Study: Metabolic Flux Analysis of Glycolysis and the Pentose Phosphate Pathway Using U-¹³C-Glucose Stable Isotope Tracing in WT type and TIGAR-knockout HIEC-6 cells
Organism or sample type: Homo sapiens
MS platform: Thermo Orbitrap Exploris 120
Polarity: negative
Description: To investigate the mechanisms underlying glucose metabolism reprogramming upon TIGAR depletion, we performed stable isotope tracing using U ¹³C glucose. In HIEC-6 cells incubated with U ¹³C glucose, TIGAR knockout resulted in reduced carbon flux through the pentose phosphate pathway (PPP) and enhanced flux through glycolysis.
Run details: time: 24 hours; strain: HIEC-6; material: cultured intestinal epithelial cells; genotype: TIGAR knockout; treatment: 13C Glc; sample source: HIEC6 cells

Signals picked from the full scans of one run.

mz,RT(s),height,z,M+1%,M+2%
251.071,182,5.9e5,1,12,-
139.985,182,5.9e5,-,-,-
251.021,182,5.8e5,-,-,-
325.047,182,3.5e5,1,18,61
248.937,182,3.1e5,-,-,-
432.092,182,2.8e5,1,13,-
271.962,182,2.8e5,-,-,-
274.061,182,2.7e5,-,-,-
298.130,182,2.4e5,-,-,-
265.148,182,2.3e5,1,18,-
349.091,183,6.1e5,-,-,-
253.145,183,2.5e5,1,15,-
351.087,183,2.3e5,1,10,16
198.075,183,9.0e5,1,8,-
139.985,183,6.0e5,-,-,-
233.010,183,5.7e5,1,9,6
226.976,183,3.0e5,-,-,-
234.008,183,2.2e5,1,15,-
192.911,183,2.0e5,-,-,-
174.030,184,2.0e5,-,-,-
170.997,184,2.0e5,-,-,-
158.939,184,1.5e6,-,-,-
114.949,185,2.9e5,-,-,-
135.895,185,2.6e5,-,-,-
216.854,186,2.8e5,-,-,-
141.017,187,1.3e6,-,-,-
135.895,187,2.9e5,1,6,44
160.936,187,4.5e5,-,-,-
304.979,187,2.2e5,-,-,-
117.929,188,7.6e5,-,-,-
89.024,188,7.4e5,-,-,-
165.837,188,6.4e5,-,-,-
163.840,188,5.9e5,-,-,-
211.929,188,4.7e5,-,-,-
114.934,188,3.4e5,-,-,-
187.885,188,3.3e5,-,-,-
154.947,188,2.2e5,-,-,-
149.056,188,2.1e5,-,-,-
161.914,188,2.1e5,-,-,-
167.834,188,2.0e5,-,-,-
92.928,188,2.0e5,-,-,-
191.984,188,4.9e5,-,-,-
189.040,188,2.3e5,-,-,-
189.882,188,2.1e5,-,-,-
217.003,188,9.7e5,-,-,-
141.017,189,1.5e6,-,-,-
159.939,189,3.7e5,-,-,-
190.986,189,2.4e5,-,-,-
170.833,189,6.7e5,-,-,-
191.984,189,6.4e5,-,-,-
172.830,189,3.2e5,1,10,45
216.854,189,2.3e5,-,-,-
191.984,190,6.0e5,-,-,-
89.024,190,7.5e5,-,-,-
158.939,190,1.8e6,-,-,-
298.998,190,4.6e5,1,8,-
159.939,190,3.7e5,1,6,-
155.083,190,3.3e5,1,7,-
290.018,191,2.3e5,-,-,-
118.069,191,4.0e5,-,-,-
346.058,192,1.2e6,1,15,-
246.931,192,5.9e5,1,27,-
266.971,192,4.7e5,-,-,-
321.016,192,3.1e5,-,-,-
269.946,192,3.0e5,-,-,-
246.940,192,2.6e5,-,-,-
272.045,192,2.0e5,-,-,-
324.020,192,1.2e6,1,32,29
117.929,192,5.7e5,-,-,-
206.950,192,5.6e5,1,9,32
246.921,192,5.4e5,-,-,-
326.027,192,5.2e5,-,-,-
348.065,192,4.9e5,1,30,-
249.920,192,4.0e5,-,-,-
114.949,192,3.0e5,-,-,-
247.923,192,3.0e5,-,-,-
224.961,192,2.5e5,-,-,-
285.039,192,2.3e5,-,-,-
327.030,192,2.3e5,-,-,-
349.033,192,2.0e5,1,14,-
89.024,193,7.9e5,-,-,-
118.069,193,5.5e5,-,-,-
196.059,193,3.9e5,1,10,-
115.921,193,3.0e5,-,-,-
345.060,193,2.9e5,1,15,61
119.073,193,2.7e5,-,-,-
350.071,193,2.0e5,-,-,-
119.035,193,2.0e5,-,-,-
291.016,193,7.4e5,1,13,-
523.083,193,4.0e5,1,20,23
249.005,193,2.9e5,-,-,-
130.087,193,8.2e5,-,-,-
159.939,193,3.8e5,-,-,-
329.094,193,2.2e5,1,22,-
160.936,194,6.0e5,-,-,-
218.958,194,2.4e5,-,-,-
217.003,194,1.2e6,1,7,-
168.836,194,3.5e5,-,-,-
191.984,195,5.9e5,1,7,-
187.092,195,4.8e5,-,-,-
129.019,195,2.2e5,-,-,-
189.040,196,8.5e5,1,9,-
181.072,196,4.7e5,-,-,-
208.056,196,2.5e5,-,-,-
307.112,196,2.0e6,1,15,4
229.135,196,1.2e6,1,13,-
206.049,196,2.9e5,-,-,-
313.934,196,2.8e5,-,-,-
312.932,196,2.4e5,-,-,-
118.927,196,2.4e5,-,-,-
589.093,196,1.0e6,1,26,-
195.906,196,5.0e5,-,-,-
239.060,196,4.6e5,-,-,-
315.930,196,3.7e5,-,-,-
273.124,196,2.8e5,-,-,-
117.929,197,8.3e5,1,11,-
136.892,197,5.2e5,-,-,-
238.913,197,2.9e5,-,-,-
418.057,197,2.7e5,1,17,-
588.096,197,2.6e5,-,-,-
476.016,197,2.4e5,-,-,-
236.953,197,2.1e5,-,-,-
249.981,197,1.2e6,1,7,-
119.050,197,1.1e6,1,9,-
357.026,197,8.2e5,1,13,-
478.079,197,6.7e5,1,32,-
356.029,197,5.1e5,-,-,-
236.002,197,3.3e5,-,-,-
620.116,197,3.3e5,-,-,-
297.005,197,2.9e5,-,-,-
801.190,197,2.5e5,-,-,-
265.044,197,2.1e6,1,12,-
417.060,197,1.3e6,1,17,35
238.025,197,1.1e6,1,10,32
100.934,197,9.0e5,-,-,-
93.035,197,7.6e5,1,10,-
296.007,197,7.2e5,1,14,52
621.114,197,7.1e5,1,37,11
421.078,197,6.5e5,-,-,-
203.087,197,5.8e5,-,-,-
598.134,197,5.6e5,-,-,-
115.921,197,3.8e5,-,-,-
218.992,197,3.5e5,1,12,-
453.037,197,3.1e5,-,-,-
802.189,197,3.1e5,1,66,20
201.071,197,2.9e5,1,23,20
85.004,197,2.8e5,-,-,-
72.009,197,2.6e5,-,-,-
586.178,197,2.5e5,1,25,-
657.091,197,2.4e5,1,61,36
176.895,197,2.4e5,-,-,-
136.077,197,2.2e5,-,-,-
192.911,197,2.0e5,-,-,-
202.049,197,9.4e5,-,-,-
405.104,197,8.8e5,-,-,-
119.050,197,8.6e5,1,11,-
202.079,197,8.0e5,1,18,-
265.050,197,7.7e5,1,9,-
89.024,197,7.3e5,-,-,-
114.934,197,4.1e5,-,-,-
74.025,197,3.0e5,-,-,-
121.030,197,2.5e5,-,-,-
216.854,197,2.2e5,-,-,-
315.016,197,2.0e5,-,-,-
262.070,198,8.2e5,1,15,-
117.929,198,7.8e5,-,-,-
146.046,198,7.8e5,1,8,8
130.087,198,7.5e5,-,-,-
102.020,198,4.6e5,-,-,-
306.993,198,3.7e5,1,12,-
500.061,198,3.1e5,-,-,-
285.045,198,3.0e5,-,-,-
368.166,198,2.1e5,-,-,-
332.982,198,2.0e5,-,-,-
313.014,198,4.1e5,1,13,-
291.066,198,2.8e5,-,-,-
362.146,198,2.1e5,-,-,-
186.088,198,2.7e5,-,-,-
378.010,198,2.4e5,-,-,-
207.068,198,2.2e5,-,-,-
213.088,198,2.1e5,-,-,-
179.067,199,3.0e5,-,-,-
284.052,199,2.4e5,-,-,-
371.137,199,1.7e6,1,15,3
383.177,199,1.6e6,-,-,-
223.069,199,1.4e6,-,-,-
376.160,199,7.9e5,-,-,-
382.181,199,4.5e5,-,-,-
370.140,199,4.3e5,1,13,60
379.008,199,3.4e5,-,-,-
287.017,199,3.2e5,1,15,-
217.048,199,1.4e6,1,8,35
225.066,199,5.0e5,-,-,-
280.997,200,3.6e5,1,14,-
217.003,200,1.1e6,-,-,-
117.929,200,6.6e5,-,-,-
236.977,200,3.3e5,-,-,-
168.836,200,2.9e5,-,-,-
141.017,201,1.5e6,-,-,-
191.984,201,6.2e5,-,-,-
85.004,201,3.2e5,-,-,-
238.969,201,2.1e5,-,-,-
170.833,201,4.8e5,-,-,-
168.836,201,3.0e5,-,-,-
121.030,201,2.2e5,-,-,-
117.929,202,5.3e5,-,-,-
85.004,202,3.1e5,-,-,-
118.041,202,2.8e5,-,-,-
71.014,203,4.2e5,-,-,-
375.141,203,2.8e5,-,-,-
89.024,203,1.3e6,-,-,-
285.002,203,1.2e6,1,12,3
201.026,203,6.4e5,-,-,-
74.024,203,6.0e5,-,-,-
80.917,203,2.6e5,-,-,-
78.919,203,2.5e5,-,-,-
366.109,203,2.2e5,-,-,-
369.121,203,2.0e5,-,-,-
379.146,203,1.6e6,-,-,-
367.105,203,9.8e5,-,-,-
278.981,203,9.5e5,1,5,4
372.129,203,6.0e5,-,-,-
185.076,203,5.5e5,-,-,-
179.056,203,4.0e5,-,-,-
378.149,203,3.7e5,-,-,-
85.029,203,2.9e5,-,-,-
119.035,203,2.3e5,-,-,-
74.024,203,8.1e5,-,-,-
113.024,203,5.0e5,-,-,-
105.038,203,3.9e5,-,-,-
308.938,203,3.7e5,-,-,-
211.929,203,3.6e5,-,-,-
123.048,203,3.6e5,-,-,-
101.024,203,2.9e5,-,-,-
310.935,203,2.5e5,-,-,-
242.927,203,2.0e5,-,-,-
210.931,203,2.0e5,-,-,-
172.830,204,1.4e6,-,-,-
118.041,204,6.1e5,-,-,-
174.829,204,5.9e5,-,-,-
71.014,204,5.9e5,-,-,-
172.832,204,3.8e5,-,-,-
89.043,204,3.8e5,-,-,-
197.808,204,2.1e6,-,-,-
195.811,204,1.5e6,-,-,-
199.805,204,9.2e5,-,-,-
138.890,204,6.3e5,-,-,-
153.869,204,6.3e5,-,-,-
155.866,204,4.0e5,-,-,-
174.827,204,3.2e5,-,-,-
170.829,204,1.1e6,-,-,-
201.071,204,6.9e5,-,-,-
216.854,204,5.3e5,-,-,-
372.129,204,5.2e5,-,-,-
96.922,204,3.4e5,-,-,-
148.864,204,2.6e5,-,-,-
348.932,204,2.3e5,-,-,-
99.926,204,1.5e6,-,-,-
379.146,204,1.3e6,-,-,-
220.050,204,1.2e6,-,-,-
129.039,204,9.6e5,-,-,-
367.105,204,9.5e5,1,24,-
222.047,204,4.9e5,-,-,-
140.976,204,4.6e5,-,-,-
179.860,204,2.7e5,-,-,-
87.973,204,2.6e5,-,-,-
288.054,204,2.2e5,-,-,-
195.044,205,7.0e5,-,-,-
837.340,205,2.6e5,-,-,-
160.842,205,1.5e6,-,-,-
193.979,205,2.9e5,-,-,-
183.066,205,2.1e5,-,-,-
162.839,205,1.7e6,-,-,-
217.037,205,2.3e5,-,-,-
694.667,206,2.8e5,-,-,-
943.013,206,2.4e5,-,-,-
97.931,206,2.2e5,-,-,-
981.345,206,2.0e5,-,-,-
132.049,207,2.6e5,-,-,-
142.973,207,4.6e5,-,-,-
144.970,207,2.8e5,-,-,-
874.673,207,2.1e5,-,-,-
163.835,207,2.3e5,-,-,-
197.808,208,1.4e6,-,-,-
84.045,208,4.6e5,-,-,-
227.961,208,3.1e5,-,-,-
82.030,208,2.8e5,-,-,-
120.032,208,2.5e5,-,-,-
118.918,208,2.4e5,-,-,-
132.868,208,7.2e5,-,-,-
100.926,208,4.9e5,-,-,-
178.859,208,3.2e5,-,-,-
838.006,208,3.8e5,-,-,-
840.003,208,3.4e5,-,-,-
837.506,208,2.3e5,1,63,-
130.087,209,8.9e5,-,-,-
195.976,209,3.8e5,-,-,-
117.019,209,2.8e5,-,-,-
694.001,209,2.3e5,-,-,-
697.330,209,2.0e5,-,-,-
695.998,209,2.8e5,-,-,-
132.900,209,1.7e6,-,-,-
84.951,209,2.0e5,-,-,-
180.860,209,6.7e5,-,-,-
838.672,209,3.8e5,-,-,-
696.664,210,2.2e5,-,-,-
94.925,210,1.3e6,-,-,-
216.854,210,9.1e5,-,-,-
217.083,210,7.0e5,-,-,-
82.954,210,5.2e5,-,-,-
176.859,210,2.0e5,-,-,-
78.959,210,7.4e5,-,-,-
202.082,210,6.7e5,-,-,-
129.893,210,2.4e5,-,-,-
72.943,210,2.3e5,-,-,-
182.857,210,3.3e5,-,-,-
164.834,210,3.3e5,-,-,-
944.012,211,2.4e5,-,-,-
324.030,211,2.1e5,-,-,-
130.889,211,1.3e6,-,-,-
80.965,211,5.0e5,-,-,-
137.892,211,2.0e6,-,-,-
325.027,211,7.8e5,1,14,52
198.954,211,5.0e5,-,-,-
146.046,212,1.6e6,-,-,-
148.053,212,1.3e6,-,-,-
289.050,212,9.5e5,-,-,-
319.006,212,7.4e5,1,15,36
70.946,212,3.9e5,-,-,-
164.072,212,3.6e5,-,-,-
180.856,212,2.5e5,-,-,-
288.054,212,2.5e5,-,-,-
839.004,212,2.2e5,-,-,-
271.039,212,2.1e5,-,-,-
232.925,212,2.1e5,-,-,-
318.010,212,2.0e5,-,-,-
128.892,212,1.5e6,-,-,-
74.025,212,9.2e5,-,-,-
180.859,212,8.6e5,-,-,-
178.859,212,8.0e5,-,-,-
283.030,212,7.2e5,-,-,-
118.042,212,5.7e5,-,-,-
114.949,212,5.3e5,-,-,-
132.886,212,5.1e5,-,-,-
146.867,212,4.8e5,-,-,-
199.072,212,3.3e5,-,-,-
184.859,212,2.3e5,-,-,-
218.103,212,2.0e5,-,-,-
99.926,212,1.4e6,-,-,-
96.970,212,7.7e5,-,-,-
116.035,212,7.1e5,-,-,-
165.834,212,5.5e5,-,-,-
144.870,212,5.1e5,-,-,-
98.025,212,4.1e5,-,-,-
276.932,212,3.9e5,-,-,-
131.890,212,2.7e5,-,-,-
148.864,212,2.4e5,-,-,-
282.033,212,2.2e5,-,-,-
201.071,212,1.0e6,-,-,-
177.860,212,7.3e5,-,-,-
174.861,212,6.2e5,-,-,-
159.939,212,5.0e5,-,-,-
372.129,212,3.5e5,-,-,-
104.035,212,2.8e5,-,-,-
156.912,212,2.7e5,-,-,-
265.019,212,2.4e5,-,-,-
157.908,212,2.1e5,-,-,-
179.860,213,5.3e5,-,-,-
117.929,213,5.1e5,-,-,-
182.862,213,4.6e5,-,-,-
176.859,213,4.2e5,-,-,-
195.976,213,3.7e5,-,-,-
181.857,213,2.2e5,-,-,-
130.087,213,1.2e6,-,-,-
238.913,213,2.2e5,-,-,-
229.093,213,5.8e5,-,-,-
195.906,213,3.3e5,-,-,-
192.911,213,2.2e5,-,-,-
285.001,213,6.5e5,-,-,-
278.981,213,6.5e5,-,-,-
270.798,213,4.3e5,-,-,-
96.922,213,3.8e5,-,-,-
155.911,213,2.1e5,-,-,-
170.829,214,2.0e6,-,-,-
217.854,214,8.8e5,-,-,-
302.052,214,7.3e5,-,-,-
268.801,214,6.6e5,-,-,-
240.051,214,5.1e5,-,-,-
160.936,214,4.2e5,-,-,-
114.056,214,3.7e5,-,-,-
210.842,214,3.6e5,-,-,-
168.989,214,3.2e5,-,-,-
214.859,214,3.0e5,-,-,-
174.829,214,3.0e5,-,-,-
266.804,214,3.0e5,-,-,-
233.803,214,2.8e5,-,-,-
150.887,214,2.7e5,-,-,-
280.785,214,2.5e5,-,-,-
152.884,214,2.3e5,-,-,-
208.845,214,2.2e5,-,-,-
